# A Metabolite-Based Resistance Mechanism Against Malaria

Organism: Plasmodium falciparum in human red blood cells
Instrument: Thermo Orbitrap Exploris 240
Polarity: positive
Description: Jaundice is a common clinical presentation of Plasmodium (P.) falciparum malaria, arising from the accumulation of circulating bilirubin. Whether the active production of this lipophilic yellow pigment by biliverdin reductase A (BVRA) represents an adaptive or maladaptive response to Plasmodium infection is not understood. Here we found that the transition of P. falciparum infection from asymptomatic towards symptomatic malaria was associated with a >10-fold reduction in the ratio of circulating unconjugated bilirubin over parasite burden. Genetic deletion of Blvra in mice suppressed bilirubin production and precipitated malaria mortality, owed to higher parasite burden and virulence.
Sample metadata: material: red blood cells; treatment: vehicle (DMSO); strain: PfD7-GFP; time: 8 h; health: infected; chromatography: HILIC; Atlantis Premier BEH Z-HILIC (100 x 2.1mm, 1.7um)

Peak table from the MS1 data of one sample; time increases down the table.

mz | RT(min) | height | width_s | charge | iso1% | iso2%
759.5019 | 15.45 | 4.3e5 | 8 | - | - | -
721.0962 | 15.45 | 3.9e5 | 7 | - | - | -
794.5781 | 15.45 | 2.2e5 | 18 | 1 | 81 | 96
759.1507 | 15.45 | 2.0e5 | 51 | - | - | -
840.7775 | 15.45 | 1.8e5 | 13 | - | - | -
846.6638 | 15.45 | 1.7e5 | 8 | - | - | -
813.0562 | 15.45 | 1.7e5 | 6 | - | - | -
794.2093 | 15.45 | 1.7e5 | 28 | - | - | -
755.0477 | 15.45 | 1.6e5 | 6 | - | - | -
813.2150 | 15.45 | 1.6e5 | 10 | - | - | -
858.1703 | 15.45 | 1.4e5 | 13 | - | - | -
688.4107 | 15.45 | 1.0e5 | 7 | - | - | -
836.3877 | 15.45 | 9.9e4 | 13 | - | - | -
841.9443 | 15.46 | 2.4e5 | 13 | - | - | -
894.4660 | 15.46 | 1.7e5 | 8 | - | - | -
756.3500 | 15.46 | 1.7e5 | 22 | - | - | -
837.1631 | 15.46 | 1.4e5 | 12 | - | - | -
802.4711 | 15.46 | 1.3e5 | 6 | - | - | -
839.0533 | 15.48 | 2.8e5 | 12 | - | - | -
858.2268 | 15.48 | 2.0e5 | 11 | - | - | -
796.5262 | 15.48 | 1.8e5 | 13 | - | - | -
850.5039 | 15.48 | 1.6e5 | 13 | - | - | -
794.4190 | 15.48 | 1.4e5 | 9 | - | - | -
886.4671 | 15.48 | 1.1e5 | 12 | - | - | -
759.3014 | 15.49 | 5.7e5 | 8 | - | - | -
844.8854 | 15.49 | 2.0e5 | 7 | - | - | -
723.0960 | 15.49 | 1.9e5 | 12 | 3 | 101 | -
894.2899 | 15.49 | 1.8e5 | 36 | - | - | -
758.1515 | 15.49 | 1.7e5 | 12 | - | - | -
837.0528 | 15.49 | 1.1e5 | 6 | - | - | -
888.8212 | 15.49 | 8.0e4 | 10 | - | - | -
843.2205 | 15.51 | 2.3e5 | 10 | - | - | -
839.4984 | 15.51 | 2.2e5 | 21 | - | - | -
793.9980 | 15.51 | 2.2e5 | 24 | - | - | -
798.9475 | 15.51 | 2.0e5 | 11 | - | - | -
795.6308 | 15.51 | 1.8e5 | 10 | - | - | -
885.4077 | 15.51 | 1.7e5 | 17 | - | - | -
836.8305 | 15.51 | 1.6e5 | 7 | - | - | -
74.0599 | 15.51 | 1.5e5 | 226 | - | - | -
759.7989 | 15.51 | 1.4e5 | 6 | - | - | -
793.7861 | 15.51 | 1.3e5 | 10 | - | - | -
151.0962 | 15.51 | 1.2e5 | 157 | - | - | -
845.6084 | 15.51 | 1.0e5 | 10 | - | - | -
758.3996 | 15.51 | 8.8e4 | 4 | - | - | -
797.7896 | 15.52 | 3.7e5 | 5 | - | - | -
887.5250 | 15.52 | 3.1e5 | 14 | - | - | -
888.0559 | 15.52 | 2.4e5 | 24 | - | - | -
896.4673 | 15.52 | 1.6e5 | 6 | - | - | -
758.5509 | 15.52 | 1.5e5 | 13 | - | - | -
887.4089 | 15.54 | 2.0e5 | 17 | - | - | -
893.7607 | 15.54 | 1.7e5 | 11 | - | - | -
844.1080 | 15.54 | 1.4e5 | 17 | - | - | -
801.4190 | 15.54 | 1.1e5 | 6 | - | - | -
758.1010 | 15.54 | 1.0e5 | 6 | - | - | -
128.0704 | 15.54 | 8.1e4 | 13 | - | - | -
795.9468 | 15.55 | 1.7e5 | 6 | - | - | -
813.0046 | 15.55 | 1.6e5 | 7 | - | - | -
186.9807 | 15.55 | 1.3e5 | 150 | - | - | -
756.6502 | 15.55 | 1.2e5 | 6 | - | - | -
794.7356 | 15.57 | 3.4e5 | 6 | - | - | -
795.1043 | 15.57 | 1.8e5 | 19 | - | - | -
896.3504 | 15.57 | 1.4e5 | 8 | - | - | -
846.7193 | 15.58 | 1.7e5 | 12 | - | - | -
838.4976 | 15.58 | 1.6e5 | 7 | - | - | -
850.1128 | 15.58 | 1.4e5 | 10 | - | - | -
802.2081 | 15.58 | 1.3e5 | 6 | - | - | -
838.2189 | 15.60 | 2.4e5 | 7 | - | - | -
846.8305 | 15.60 | 2.2e5 | 11 | - | - | -
837.8309 | 15.60 | 1.7e5 | 17 | - | - | -
798.7377 | 15.60 | 1.6e5 | 17 | - | - | -
793.4190 | 15.60 | 1.6e5 | 8 | - | - | -
794.1024 | 15.62 | 2.8e5 | 6 | - | - | -
838.3860 | 15.62 | 2.5e5 | 10 | - | - | -
850.2248 | 15.62 | 2.4e5 | 9 | - | - | -
895.4672 | 15.62 | 1.8e5 | 9 | - | - | -
756.5515 | 15.62 | 1.7e5 | 22 | - | - | -
893.6437 | 15.62 | 1.7e5 | 15 | - | - | -
843.1101 | 15.62 | 1.4e5 | 6 | - | - | -
723.5263 | 15.62 | 1.4e5 | 7 | - | - | -
800.4189 | 15.62 | 1.1e5 | 7 | - | - | -
892.9978 | 15.63 | 4.2e5 | 15 | - | - | -
796.3158 | 15.63 | 3.4e5 | 21 | - | - | -
642.3924 | 15.63 | 3.1e5 | 8 | - | - | -
756.5017 | 15.63 | 3.0e5 | 3 | - | - | -
759.9989 | 15.63 | 1.6e5 | 16 | - | - | -
756.2994 | 15.63 | 1.1e5 | 5 | - | - | -
765.4540 | 15.63 | 9.9e4 | 5 | - | - | -
805.5295 | 15.65 | 3.2e5 | 12 | - | - | -
796.4737 | 15.65 | 2.4e5 | 9 | - | - | -
757.7025 | 15.65 | 2.4e5 | 9 | 2 | 118 | -
688.5476 | 15.65 | 2.2e5 | 9 | - | - | -
793.2629 | 15.65 | 1.9e5 | 6 | - | - | -
844.8872 | 15.65 | 1.9e5 | 7 | - | - | -
847.0537 | 15.65 | 1.8e5 | 17 | - | - | -
805.8462 | 15.65 | 1.5e5 | 13 | - | - | -
793.1555 | 15.65 | 1.4e5 | 14 | - | - | -
298.1868 | 15.66 | 4.3e5 | 7 | - | - | -
882.4111 | 15.66 | 3.5e5 | 5 | - | - | -
805.4772 | 15.66 | 2.6e5 | 10 | - | - | -
895.6426 | 15.66 | 2.3e5 | 6 | - | - | -
797.6839 | 15.66 | 2.1e5 | 17 | - | - | -
845.7192 | 15.66 | 1.9e5 | 15 | - | - | -
723.1914 | 15.66 | 1.7e5 | 8 | - | - | -
801.3663 | 15.66 | 1.6e5 | 14 | - | - | -
858.1146 | 15.66 | 1.3e5 | 11 | - | - | -
885.6325 | 15.68 | 3.5e5 | 8 | - | - | -
845.8315 | 15.68 | 3.5e5 | 9 | - | - | -
844.2186 | 15.68 | 3.2e5 | 26 | - | - | -
894.3490 | 15.68 | 3.1e5 | 5 | - | - | -
842.9997 | 15.68 | 2.9e5 | 10 | - | - | -
846.6635 | 15.68 | 2.7e5 | 24 | - | - | -
887.4666 | 15.68 | 2.7e5 | 9 | - | - | -
886.4685 | 15.68 | 2.5e5 | 6 | - | - | -
755.0997 | 15.68 | 2.3e5 | 7 | - | - | -
839.8892 | 15.68 | 2.2e5 | 9 | - | - | -
889.0576 | 15.68 | 2.1e5 | 7 | - | - | -
894.4651 | 15.68 | 1.8e5 | 9 | - | - | -
885.3493 | 15.68 | 1.7e5 | 10 | - | - | -
838.5000 | 15.68 | 1.6e5 | 5 | - | - | -
889.2915 | 15.68 | 1.5e5 | 5 | - | - | -
884.5239 | 15.68 | 1.4e5 | 11 | - | - | -
840.2217 | 15.69 | 5.6e5 | 28 | - | - | -
889.5277 | 15.69 | 4.4e5 | 6 | - | - | -
893.5291 | 15.69 | 4.3e5 | 6 | 1 | 71 | -
842.6660 | 15.69 | 4.1e5 | 20 | - | - | -
893.9949 | 15.69 | 3.5e5 | 13 | - | - | -
799.7886 | 15.69 | 3.4e5 | 12 | - | - | -
839.5537 | 15.69 | 3.2e5 | 17 | - | - | -
758.5509 | 15.69 | 3.1e5 | 8 | - | - | -
758.4005 | 15.69 | 3.0e5 | 17 | - | - | -
838.2746 | 15.69 | 2.7e5 | 11 | - | - | -
838.3312 | 15.69 | 2.6e5 | 33 | - | - | -
894.4076 | 15.69 | 2.3e5 | 15 | - | - | -
886.4069 | 15.69 | 2.3e5 | 9 | - | - | -
889.4676 | 15.69 | 2.3e5 | 19 | - | - | -
795.0512 | 15.69 | 2.2e5 | 9 | - | - | -
837.1073 | 15.69 | 2.1e5 | 9 | - | - | -
800.5785 | 15.69 | 2.0e5 | 7 | - | - | -
839.8314 | 15.69 | 2.0e5 | 19 | - | - | -
887.5857 | 15.69 | 1.9e5 | 9 | - | - | -
892.8196 | 15.69 | 1.8e5 | 20 | - | - | -
798.7891 | 15.69 | 1.8e5 | 11 | - | - | -
837.4969 | 15.69 | 1.8e5 | 7 | - | - | -
794.2621 | 15.69 | 1.6e5 | 9 | - | - | -
836.3874 | 15.69 | 1.4e5 | 11 | - | - | -
793.6824 | 15.69 | 1.2e5 | 6 | - | - | -
758.7010 | 15.69 | 1.1e5 | 5 | - | - | -
88.5855 | 15.69 | 1.0e5 | 27 | - | - | -
721.5258 | 15.71 | 4.6e5 | 17 | - | - | -
132.1017 | 15.71 | 4.1e5 | 383 | - | - | -
798.1575 | 15.71 | 3.7e5 | 12 | - | - | -
756.3999 | 15.71 | 2.6e5 | 15 | - | - | -
887.2901 | 15.71 | 2.2e5 | 15 | - | - | -
487.2126 | 15.71 | 2.1e5 | 5 | - | - | -
837.8845 | 15.71 | 1.9e5 | 27 | - | - | -
850.3356 | 15.72 | 5.1e5 | 5 | - | - | -
892.9386 | 15.72 | 4.8e5 | 7 | - | - | -
723.3357 | 15.72 | 4.2e5 | 11 | - | - | -
838.9987 | 15.72 | 3.9e5 | 11 | 1 | 30 | -
839.1639 | 15.72 | 3.4e5 | 44 | - | - | -
887.3502 | 15.72 | 3.2e5 | 6 | - | - | -
800.4197 | 15.72 | 3.1e5 | 7 | - | - | -
793.8917 | 15.72 | 2.4e5 | 6 | - | - | -
799.8398 | 15.72 | 2.3e5 | 31 | - | - | -
844.9976 | 15.72 | 2.3e5 | 7 | - | - | -
844.7199 | 15.72 | 2.2e5 | 14 | - | - | -
758.1009 | 15.72 | 2.1e5 | 6 | - | - | -
799.6856 | 15.72 | 2.0e5 | 10 | - | - | -
882.6308 | 15.72 | 1.7e5 | 8 | - | - | -
892.5272 | 15.72 | 1.6e5 | 7 | - | - | -
857.3681 | 15.74 | 5.1e5 | 26 | - | - | -
842.7765 | 15.74 | 4.6e5 | 5 | - | - | -
837.3311 | 15.74 | 4.6e5 | 4 | - | - | -
894.1720 | 15.74 | 3.8e5 | 18 | - | - | -
837.1627 | 15.74 | 3.4e5 | 26 | - | - | -
844.1079 | 15.74 | 3.3e5 | 3 | - | - | -
896.5253 | 15.74 | 3.3e5 | 13 | - | - | -
850.5035 | 15.74 | 2.8e5 | 10 | - | - | -
843.2194 | 15.74 | 2.1e5 | 10 | - | - | -
894.2313 | 15.75 | 4.3e5 | 10 | - | - | -
838.5526 | 15.75 | 3.5e5 | 37 | - | - | -
893.8774 | 15.75 | 3.4e5 | 23 | - | - | -
799.9980 | 15.75 | 2.8e5 | 15 | - | - | -
846.7187 | 15.75 | 2.7e5 | 19 | - | - | -
840.8336 | 15.75 | 2.3e5 | 13 | - | - | -
844.8307 | 15.75 | 2.3e5 | 7 | - | - | -
839.2215 | 15.75 | 2.3e5 | 16 | - | - | -
857.4685 | 15.77 | 4.7e5 | 24 | - | - | -
891.8214 | 15.77 | 4.4e5 | 14 | - | - | -
889.5864 | 15.77 | 3.6e5 | 14 | - | - | -
802.3128 | 15.77 | 3.5e5 | 12 | - | - | -
893.9361 | 15.77 | 3.2e5 | 7 | - | - | -
798.9458 | 15.77 | 3.0e5 | 11 | - | - | -
797.6326 | 15.77 | 2.9e5 | 14 | 1 | 64 | -
846.7746 | 15.77 | 2.8e5 | 14 | - | - | -
839.6108 | 15.77 | 2.8e5 | 16 | - | - | -
850.4477 | 15.77 | 2.8e5 | 18 | - | - | -
837.0531 | 15.77 | 2.1e5 | 6 | 3 | 154 | -
755.1975 | 15.77 | 1.5e5 | 11 | - | - | -
759.2517 | 15.78 | 5.9e5 | 14 | - | - | -
